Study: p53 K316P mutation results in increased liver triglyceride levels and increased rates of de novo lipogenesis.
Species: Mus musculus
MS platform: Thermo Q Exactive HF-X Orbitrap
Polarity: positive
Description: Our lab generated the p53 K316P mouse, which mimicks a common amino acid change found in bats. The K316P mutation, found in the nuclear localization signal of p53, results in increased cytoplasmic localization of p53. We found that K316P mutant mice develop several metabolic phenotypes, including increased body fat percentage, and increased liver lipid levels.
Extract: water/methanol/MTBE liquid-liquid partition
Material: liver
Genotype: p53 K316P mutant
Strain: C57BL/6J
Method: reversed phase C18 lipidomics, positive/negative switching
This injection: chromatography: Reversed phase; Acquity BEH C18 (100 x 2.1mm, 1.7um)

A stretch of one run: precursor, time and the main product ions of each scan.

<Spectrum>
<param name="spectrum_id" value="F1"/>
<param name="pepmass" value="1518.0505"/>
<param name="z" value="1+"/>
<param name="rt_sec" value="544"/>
<masses>125.0000 146.9814 184.0733 185.0760 214.7928 595.4714 596.4710 756.5545 779.5398 780.5513</masses>
<heights>5 1 100 1 3 1 1 1 1 6</heights>
</Spectrum>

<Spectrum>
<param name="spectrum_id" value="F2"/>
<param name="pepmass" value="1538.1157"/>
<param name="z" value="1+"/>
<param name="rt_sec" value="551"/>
<masses>125.0001 184.0733 198.0889 756.5535 782.5691</masses>
<heights>3 100 2 5 4</heights>
</Spectrum>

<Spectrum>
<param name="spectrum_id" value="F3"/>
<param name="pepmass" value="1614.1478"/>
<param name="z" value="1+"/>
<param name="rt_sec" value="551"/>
<masses>125.0001 184.0733 198.0893 782.5703 832.5844</masses>
<heights>4 100 2 4 4</heights>
</Spectrum>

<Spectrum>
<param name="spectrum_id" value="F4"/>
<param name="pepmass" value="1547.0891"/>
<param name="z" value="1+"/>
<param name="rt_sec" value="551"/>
<masses>124.9998 184.0733 185.0769 782.5690 783.5711</masses>
<heights>4 100 6 4 4</heights>
</Spectrum>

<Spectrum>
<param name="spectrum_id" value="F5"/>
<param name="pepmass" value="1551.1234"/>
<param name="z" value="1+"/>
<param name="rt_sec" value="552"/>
<masses>125.0000 184.0733 185.0768 198.0890 768.5539 769.5568 782.5692 783.5722</masses>
<heights>4 100 6 1 2 2 2 2</heights>
</Spectrum>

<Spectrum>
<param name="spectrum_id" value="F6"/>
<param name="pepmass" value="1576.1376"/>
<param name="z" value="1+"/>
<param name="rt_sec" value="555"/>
<masses>125.0000 184.0734 185.0763 198.0890 573.4893 574.4911 782.5692 794.5687</masses>
<heights>4 100 1 2 1 1 3 4</heights>
</Spectrum>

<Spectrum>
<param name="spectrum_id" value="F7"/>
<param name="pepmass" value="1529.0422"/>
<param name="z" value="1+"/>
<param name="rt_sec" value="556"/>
<masses>107.0858 109.1015 119.0857 121.1013 125.0002 133.1011 184.0737 185.0764 203.1792 330.2794 337.2741 338.2775 623.5044 624.5084</masses>
<heights>5 5 7 4 6 6 100 7 5 4 31 8 71 58</heights>
</Spectrum>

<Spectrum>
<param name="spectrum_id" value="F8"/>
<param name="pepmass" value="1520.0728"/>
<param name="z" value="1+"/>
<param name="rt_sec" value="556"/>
<masses>125.0000 146.9818 184.0734 207.9986 621.4867 622.4918 746.4834 756.5519 782.5773 805.5502 806.5567</masses>
<heights>4 2 100 1 2 1 1 3 4 1 2</heights>
</Spectrum>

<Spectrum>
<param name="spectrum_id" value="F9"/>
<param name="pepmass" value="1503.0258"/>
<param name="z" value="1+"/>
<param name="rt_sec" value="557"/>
<masses>105.0703 109.1017 119.0859 131.0857 184.0734 313.2735 314.2765 337.2729 338.2765 339.2906 597.4880 598.4903 623.5040 624.5070</masses>
<heights>8 8 10 9 100 34 12 23 8 12 69 58 76 63</heights>
</Spectrum>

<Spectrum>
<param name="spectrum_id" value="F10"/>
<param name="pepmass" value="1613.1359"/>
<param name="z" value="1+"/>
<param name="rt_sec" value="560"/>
<masses>125.0002 184.0736 185.0772 198.0892 806.5710 807.5737</masses>
<heights>5 100 5 2 5 4</heights>
</Spectrum>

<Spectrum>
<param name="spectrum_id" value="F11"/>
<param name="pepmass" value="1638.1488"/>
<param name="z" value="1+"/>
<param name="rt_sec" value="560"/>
<masses>125.0002 184.0736 198.0893 806.5699 832.5868</masses>
<heights>5 100 2 4 4</heights>
</Spectrum>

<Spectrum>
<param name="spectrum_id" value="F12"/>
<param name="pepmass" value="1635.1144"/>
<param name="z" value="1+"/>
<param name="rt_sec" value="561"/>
<masses>146.9818 184.0737 198.0893 441.2361 513.2405 550.3309 623.5029 624.5060 645.4854 646.4891 769.4775 770.4808 828.5508 829.5538</masses>
<heights>35 7 7 2 3 2 10 6 100 60 55 41 36 31</heights>
</Spectrum>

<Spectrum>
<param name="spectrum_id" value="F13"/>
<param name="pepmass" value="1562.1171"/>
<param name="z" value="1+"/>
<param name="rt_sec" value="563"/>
<masses>125.0001 184.0733 198.0891 756.5535 806.5684</masses>
<heights>4 100 2 3 4</heights>
</Spectrum>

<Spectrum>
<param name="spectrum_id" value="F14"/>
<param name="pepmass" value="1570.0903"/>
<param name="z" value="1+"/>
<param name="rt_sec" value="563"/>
<masses>125.0000 184.0734 806.5683</masses>
<heights>4 100 7</heights>
</Spectrum>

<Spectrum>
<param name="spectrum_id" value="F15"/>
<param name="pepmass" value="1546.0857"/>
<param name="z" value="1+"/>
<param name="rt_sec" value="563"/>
<masses>125.0001 184.0734 806.5698</masses>
<heights>4 100 6</heights>
</Spectrum>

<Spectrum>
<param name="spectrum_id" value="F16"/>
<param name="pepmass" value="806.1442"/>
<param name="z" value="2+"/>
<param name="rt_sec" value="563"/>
<masses>60.0815 86.0969 104.1072 125.0001 184.0733</masses>
<heights>2 9 1 4 100</heights>
</Spectrum>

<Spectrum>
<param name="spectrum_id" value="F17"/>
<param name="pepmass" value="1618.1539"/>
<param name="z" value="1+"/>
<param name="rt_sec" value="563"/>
<masses>125.0000 184.0734 185.0769 186.0778 187.0809 198.0891 629.5103 807.5707 808.5756 809.5827 810.5865 812.5792</masses>
<heights>6 100 22 12 2 2 1 1 2 3 2 1</heights>
</Spectrum>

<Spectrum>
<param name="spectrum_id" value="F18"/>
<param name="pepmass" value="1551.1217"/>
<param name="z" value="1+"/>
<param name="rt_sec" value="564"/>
<masses>125.0002 184.0737 185.0772 198.0892 214.7794 744.5562 745.5579 806.5742 807.5759</masses>
<heights>4 100 6 2 1 2 1 2 2</heights>
</Spectrum>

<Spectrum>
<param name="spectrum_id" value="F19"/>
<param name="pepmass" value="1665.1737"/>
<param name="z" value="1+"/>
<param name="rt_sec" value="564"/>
<masses>125.0002 184.0737 185.0772 198.0893 832.5854 833.5897</masses>
<heights>5 100 5 2 4 3</heights>
</Spectrum>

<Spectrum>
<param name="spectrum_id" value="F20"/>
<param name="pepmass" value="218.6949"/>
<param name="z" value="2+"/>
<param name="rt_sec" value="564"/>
<masses>52.0371 52.7238 60.9950 77.7813 88.2128 128.9376 211.4978 236.8593</masses>
<heights>59 62 100 63 72 67 73 71</heights>
</Spectrum>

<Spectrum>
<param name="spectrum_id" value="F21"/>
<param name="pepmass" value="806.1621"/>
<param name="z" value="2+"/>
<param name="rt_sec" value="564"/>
<masses>125.0003 184.0737</masses>
<heights>4 100</heights>
</Spectrum>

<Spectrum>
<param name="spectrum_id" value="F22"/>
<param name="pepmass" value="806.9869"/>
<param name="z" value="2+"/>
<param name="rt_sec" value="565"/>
<masses>125.0000 184.0734</masses>
<heights>5 100</heights>
</Spectrum>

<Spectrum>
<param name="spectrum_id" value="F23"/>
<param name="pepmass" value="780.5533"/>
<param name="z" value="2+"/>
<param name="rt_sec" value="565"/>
<masses>60.0815 86.0970 125.0001 184.0735</masses>
<heights>2 9 4 100</heights>
</Spectrum>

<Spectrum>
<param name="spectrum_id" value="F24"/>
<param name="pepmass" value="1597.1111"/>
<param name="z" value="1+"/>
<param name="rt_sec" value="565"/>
<masses>125.0001 184.0735 185.0772 806.5689 807.5746</masses>
<heights>5 100 5 4 3</heights>
</Spectrum>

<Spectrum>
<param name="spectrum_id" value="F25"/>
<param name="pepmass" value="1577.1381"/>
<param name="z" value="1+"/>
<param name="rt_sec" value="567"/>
<masses>125.0001 184.0734 185.0768 198.0889 770.5707 771.5723 806.5705 807.5725</masses>
<heights>5 100 6 2 2 1 1 2</heights>
</Spectrum>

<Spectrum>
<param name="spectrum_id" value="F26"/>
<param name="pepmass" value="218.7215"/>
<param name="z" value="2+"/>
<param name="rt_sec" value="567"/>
<masses>52.1465 102.6192 107.0860 159.0230</masses>
<heights>71 89 100 94</heights>
</Spectrum>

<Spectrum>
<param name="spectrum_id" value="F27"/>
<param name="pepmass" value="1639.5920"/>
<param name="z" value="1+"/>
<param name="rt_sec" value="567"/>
<masses>125.0000 184.0734 185.0770 198.0890 806.5690 807.5726 832.5867 833.5899</masses>
<heights>5 100 6 2 2 2 2 2</heights>
</Spectrum>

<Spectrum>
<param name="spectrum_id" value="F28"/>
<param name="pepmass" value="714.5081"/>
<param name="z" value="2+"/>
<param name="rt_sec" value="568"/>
<masses>57.0705 67.0550 69.0705 71.0862 79.0550 81.0705 83.0861 85.1018 93.0705 95.0862 109.1016 121.1018 239.2368 573.4880</masses>
<heights>13 10 7 10 7 14 7 7 9 16 10 11 6 100</heights>
</Spectrum>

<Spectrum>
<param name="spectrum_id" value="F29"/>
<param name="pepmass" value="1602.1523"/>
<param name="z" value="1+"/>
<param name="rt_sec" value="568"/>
<masses>125.0001 184.0735 185.0769 198.0889 770.5772 832.5859</masses>
<heights>4 100 2 2 3 3</heights>
</Spectrum>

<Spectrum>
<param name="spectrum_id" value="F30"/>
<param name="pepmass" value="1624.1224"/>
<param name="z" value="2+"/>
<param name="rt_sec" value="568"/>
<masses>478.3294 479.3327 550.3295 551.3327 820.5855 828.5419 829.5453 1092.7207 1093.2166 1220.3549 1220.8364 1221.3387 1221.8258 1624.1182</masses>
<heights>51 11 100 28 11 17 10 16 12 13 53 41 14 80</heights>
</Spectrum>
